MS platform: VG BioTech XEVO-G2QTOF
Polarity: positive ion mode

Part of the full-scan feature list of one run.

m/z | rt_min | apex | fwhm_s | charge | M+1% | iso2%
572.271 | 4.05 | 3.1e2 | 4 | - | - | -
395.073 | 4.05 | 3.1e2 | 2 | - | - | -
374.141 | 4.05 | 2.1e2 | 2 | - | - | -
149.927 | 4.05 | 1.8e2 | 11 | - | - | -
301.034 | 4.06 | 4.7e2 | 7 | - | - | -
648.202 | 4.06 | 2.1e2 | 4 | - | - | -
173.130 | 4.10 | 2.4e2 | 5 | - | - | -
184.987 | 4.12 | 1.4e2 | 5 | - | - | -
533.266 | 4.12 | 1.3e2 | 8 | - | - | -
951.123 | 4.13 | 2.0e2 | 4 | - | - | -
89.506 | 4.13 | 1.4e2 | 12 | - | - | -
625.152 | 4.15 | 4.7e2 | 9 | - | - | -
154.989 | 4.15 | 2.4e2 | 5 | - | - | -
447.078 | 4.15 | 1.6e2 | 8 | - | - | -
544.062 | 4.15 | 1.5e2 | 5 | - | - | -
175.148 | 4.16 | 3.5e2 | 8 | - | - | -
666.222 | 4.16 | 3.3e2 | 5 | - | - | -
839.295 | 4.16 | 2.4e2 | 6 | - | - | -
822.289 | 4.16 | 2.0e2 | 4 | - | - | -
950.135 | 4.16 | 1.8e2 | 3 | - | - | -
153.126 | 4.16 | 1.3e2 | 12 | - | - | -
916.267 | 4.16 | 1.3e2 | 7 | - | - | -
545.200 | 4.16 | 1.3e2 | 5 | - | - | -
128.951 | 4.17 | 3.0e2 | 19 | - | - | -
347.133 | 4.17 | 2.3e2 | 4 | - | - | -
545.215 | 4.17 | 1.3e2 | 5 | - | - | -
653.142 | 4.18 | 2.4e2 | 7 | - | - | -
355.098 | 4.18 | 1.8e2 | 6 | - | - | -
653.164 | 4.19 | 4.1e2 | 4 | - | - | -
613.190 | 4.19 | 3.4e2 | 4 | 1 | 27 | -
821.295 | 4.19 | 2.9e2 | 4 | - | - | -
343.082 | 4.19 | 2.4e2 | 4 | - | - | -
595.188 | 4.19 | 3.4e2 | 7 | 1 | 61 | -
549.175 | 4.19 | 2.5e2 | 4 | 1 | 42 | -
141.957 | 4.22 | 3.3e2 | 7 | - | - | -
648.218 | 4.22 | 2.7e2 | 4 | - | - | -
836.299 | 4.23 | 1.5e2 | 5 | - | - | -
301.030 | 4.25 | 4.7e2 | 5 | - | - | -
666.214 | 4.25 | 4.1e2 | 5 | - | - | -
163.111 | 4.25 | 2.5e2 | 8 | - | - | -
620.251 | 4.25 | 2.4e2 | 5 | - | - | -
634.228 | 4.25 | 2.3e2 | 6 | - | - | -
186.962 | 4.25 | 1.6e2 | 5 | - | - | -
357.100 | 4.25 | 1.4e2 | 5 | - | - | -
371.147 | 4.26 | 4.0e2 | 3 | - | - | -
301.036 | 4.26 | 3.8e2 | 5 | - | - | -
169.977 | 4.26 | 3.7e2 | 8 | - | - | -
325.071 | 4.26 | 1.8e2 | 7 | - | - | -
184.983 | 4.26 | 1.4e2 | 9 | - | - | -
707.231 | 4.27 | 2.2e2 | 4 | - | - | -
211.131 | 4.27 | 1.7e2 | 10 | - | - | -
620.240 | 4.27 | 1.6e2 | 8 | - | - | -
590.268 | 4.27 | 1.3e2 | 3 | - | - | -
792.348 | 4.28 | 2.4e2 | 5 | - | - | -
128.949 | 4.28 | 2.1e2 | 8 | - | - | -
225.150 | 4.28 | 2.0e2 | 10 | - | - | -
634.241 | 4.28 | 1.9e2 | 4 | - | - | -
543.191 | 4.28 | 1.6e2 | 8 | - | - | -
668.239 | 4.28 | 1.4e2 | 8 | - | - | -
151.111 | 4.29 | 4.5e2 | 3 | - | - | -
641.156 | 4.29 | 3.2e2 | 4 | - | - | -
611.181 | 4.29 | 2.9e2 | 6 | - | - | -
695.282 | 4.29 | 2.5e2 | 7 | - | - | -
555.188 | 4.29 | 1.9e2 | 4 | - | - | -
147.043 | 4.29 | 1.9e2 | 6 | - | - | -
195.137 | 4.29 | 1.8e2 | 10 | - | - | -
765.150 | 4.29 | 1.7e2 | 4 | - | - | -
651.214 | 4.29 | 1.4e2 | 3 | - | - | -
255.157 | 4.30 | 4.4e2 | 5 | - | - | -
591.151 | 4.30 | 2.4e2 | 3 | - | - | -
632.216 | 4.30 | 2.3e2 | 4 | - | - | -
205.123 | 4.30 | 1.5e2 | 8 | - | - | -
237.142 | 4.30 | 1.3e2 | 3 | - | - | -
493.195 | 4.31 | 3.6e2 | 6 | - | - | -
637.167 | 4.31 | 3.2e2 | 5 | 1 | 50 | -
89.506 | 4.31 | 1.6e2 | 2 | - | - | -
169.980 | 4.31 | 1.5e2 | 5 | - | - | -
493.184 | 4.32 | 4.3e2 | 7 | - | - | -
153.126 | 4.32 | 2.2e2 | 6 | - | - | -
655.173 | 4.33 | 2.6e2 | 6 | - | - | -
355.098 | 4.33 | 1.8e2 | 7 | - | - | -
651.239 | 4.33 | 1.7e2 | 7 | - | - | -
533.197 | 4.36 | 4.7e2 | 4 | - | - | -
130.966 | 4.36 | 4.1e2 | 20 | - | - | -
563.199 | 4.36 | 3.9e2 | 8 | - | - | -
141.091 | 4.36 | 2.7e2 | 5 | - | - | -
511.185 | 4.36 | 2.0e2 | 7 | - | - | -
147.931 | 4.36 | 2.0e2 | 19 | - | - | -
372.201 | 4.36 | 1.7e2 | 10 | - | - | -
565.157 | 4.37 | 4.6e2 | 6 | - | - | -
501.196 | 4.37 | 2.6e2 | 8 | - | - | -
837.279 | 4.37 | 1.5e2 | 4 | - | - | -
565.205 | 4.39 | 2.6e2 | 6 | - | - | -
197.118 | 4.39 | 1.4e2 | 4 | - | - | -
375.240 | 4.40 | 3.6e2 | 4 | - | - | -
705.232 | 4.40 | 3.5e2 | 6 | 1 | 50 | -
128.952 | 4.40 | 2.2e2 | 8 | - | - | -
596.187 | 4.40 | 1.5e2 | 5 | - | - | -
205.123 | 4.40 | 1.5e2 | 5 | - | - | -
448.216 | 4.42 | 1.6e2 | 3 | - | - | -
643.171 | 4.42 | 1.6e2 | 6 | 1 | 62 | -
578.271 | 4.42 | 1.3e2 | 2 | - | - | -
595.156 | 4.43 | 3.2e2 | 4 | - | - | -
112.018 | 4.43 | 2.3e2 | 12 | - | - | -
410.158 | 4.43 | 1.5e2 | 4 | - | - | -
604.262 | 4.43 | 1.3e2 | 3 | - | - | -
210.158 | 4.44 | 4.7e2 | 10 | - | - | -
479.110 | 4.44 | 4.6e2 | 3 | - | - | -
186.957 | 4.44 | 2.6e2 | 12 | - | - | -
141.089 | 4.44 | 2.4e2 | 12 | - | - | -
251.129 | 4.44 | 2.1e2 | 10 | - | - | -
130.007 | 4.44 | 1.7e2 | 13 | - | - | -
223.987 | 4.44 | 1.5e2 | 7 | - | - | -
125.097 | 4.44 | 1.3e2 | 15 | - | - | -
930.929 | 4.45 | 4.8e2 | 6 | - | - | -
816.263 | 4.45 | 2.7e2 | 5 | - | - | -
527.187 | 4.45 | 1.7e2 | 12 | - | - | -
592.290 | 4.45 | 1.4e2 | 6 | - | - | -
745.137 | 4.46 | 4.7e2 | 6 | - | - | -
583.216 | 4.46 | 3.5e2 | 5 | - | - | -
199.987 | 4.46 | 2.3e2 | 6 | - | - | -
184.986 | 4.46 | 1.8e2 | 14 | - | - | -
111.983 | 4.46 | 1.7e2 | 11 | - | - | -
620.239 | 4.46 | 1.4e2 | 6 | - | - | -
149.044 | 4.50 | 2.5e2 | 5 | - | - | -
590.268 | 4.50 | 1.8e2 | 5 | - | - | -
160.098 | 4.50 | 1.3e2 | 16 | - | - | -
664.211 | 4.51 | 4.7e2 | 4 | - | - | -
677.249 | 4.51 | 1.4e2 | 8 | - | - | -
450.111 | 4.53 | 4.9e2 | 3 | - | - | -
173.133 | 4.53 | 3.5e2 | 4 | - | - | -
169.973 | 4.53 | 3.1e2 | 11 | - | - | -
163.148 | 4.53 | 2.9e2 | 7 | - | - | -
648.143 | 4.53 | 2.2e2 | 8 | - | - | -
411.157 | 4.53 | 1.9e2 | 6 | - | - | -
509.177 | 4.53 | 1.9e2 | 9 | - | - | -
147.928 | 4.53 | 1.6e2 | 11 | - | - | -
143.037 | 4.53 | 1.5e2 | 17 | - | - | -
665.203 | 4.53 | 1.4e2 | 7 | - | - | -
1020.431 | 4.55 | 4.4e2 | 4 | - | - | -
779.264 | 4.55 | 3.6e2 | 8 | - | - | -
660.249 | 4.55 | 3.5e2 | 6 | - | - | -
1019.398 | 4.55 | 3.1e2 | 7 | - | - | -
135.079 | 4.55 | 2.6e2 | 9 | - | - | -
527.196 | 4.55 | 2.1e2 | 8 | - | - | -
629.146 | 4.55 | 1.7e2 | 3 | - | - | -
287.058 | 4.57 | 3.8e2 | 8 | - | - | -
141.092 | 4.57 | 1.5e2 | 10 | - | - | -
580.196 | 4.57 | 1.3e2 | 4 | - | - | -
447.219 | 4.58 | 3.4e2 | 5 | - | - | -
434.110 | 4.58 | 2.4e2 | 4 | - | - | -
153.126 | 4.58 | 2.1e2 | 30 | - | - | -
181.123 | 4.58 | 2.1e2 | 14 | - | - | -
355.110 | 4.58 | 1.6e2 | 8 | - | - | -
159.065 | 4.60 | 4.2e2 | 4 | - | - | -
186.953 | 4.60 | 2.9e2 | 15 | - | - | -
579.184 | 4.60 | 2.8e2 | 7 | - | - | -
706.251 | 4.60 | 2.4e2 | 5 | - | - | -
171.992 | 4.60 | 2.2e2 | 8 | - | - | -
707.233 | 4.60 | 2.1e2 | 3 | - | - | -
125.095 | 4.60 | 1.6e2 | 5 | - | - | -
190.963 | 4.60 | 1.4e2 | 8 | - | - | -
467.247 | 4.63 | 3.0e2 | 7 | - | - | -
119.084 | 4.63 | 4.7e2 | 5 | - | - | -
154.990 | 4.63 | 1.7e2 | 23 | - | - | -
449.224 | 4.64 | 2.1e2 | 5 | - | - | -
581.220 | 4.64 | 1.5e2 | 6 | - | - | -
637.236 | 4.64 | 1.4e2 | 5 | - | - | -
665.399 | 4.64 | 1.3e2 | 4 | - | - | -
588.274 | 4.65 | 3.6e2 | 3 | - | - | -
469.153 | 4.65 | 2.2e2 | 4 | - | - | -
127.038 | 4.65 | 1.3e2 | 8 | - | - | -
495.200 | 4.66 | 2.2e2 | 2 | - | - | -
565.110 | 4.66 | 1.8e2 | 3 | - | - | -
287.052 | 4.66 | 1.7e2 | 16 | - | - | -
491.172 | 4.67 | 2.5e2 | 3 | - | - | -
609.164 | 4.67 | 2.3e2 | 8 | - | - | -
163.035 | 4.68 | 4.0e2 | 4 | - | - | -
112.018 | 4.68 | 3.4e2 | 5 | - | - | -
510.186 | 4.68 | 3.1e2 | 10 | - | - | -
635.215 | 4.68 | 1.7e2 | 3 | - | - | -
666.195 | 4.68 | 1.5e2 | 4 | - | - | -
465.223 | 4.68 | 1.3e2 | 4 | - | - | -
652.249 | 4.68 | 1.2e2 | 3 | - | - | -
590.272 | 4.69 | 4.7e2 | 4 | - | - | -
606.270 | 4.69 | 4.6e2 | 4 | - | - | -
779.277 | 4.69 | 2.5e2 | 10 | - | - | -
182.983 | 4.69 | 2.0e2 | 11 | - | - | -
355.098 | 4.69 | 2.0e2 | 8 | - | - | -
642.245 | 4.69 | 1.3e2 | 6 | - | - | -
765.293 | 4.70 | 2.6e2 | 4 | 1 | 39 | -
199.989 | 4.70 | 2.0e2 | 5 | - | - | -
661.244 | 4.70 | 1.7e2 | 3 | - | - | -
147.929 | 4.70 | 1.6e2 | 4 | - | - | -
625.153 | 4.71 | 3.7e2 | 5 | 1 | 32 | -
777.268 | 4.71 | 3.0e2 | 4 | - | - | -
563.196 | 4.71 | 1.8e2 | 5 | - | - | -
648.279 | 4.71 | 1.5e2 | 4 | - | - | -
593.175 | 4.72 | 2.0e2 | 11 | - | - | -
606.287 | 4.72 | 1.9e2 | 8 | - | - | -
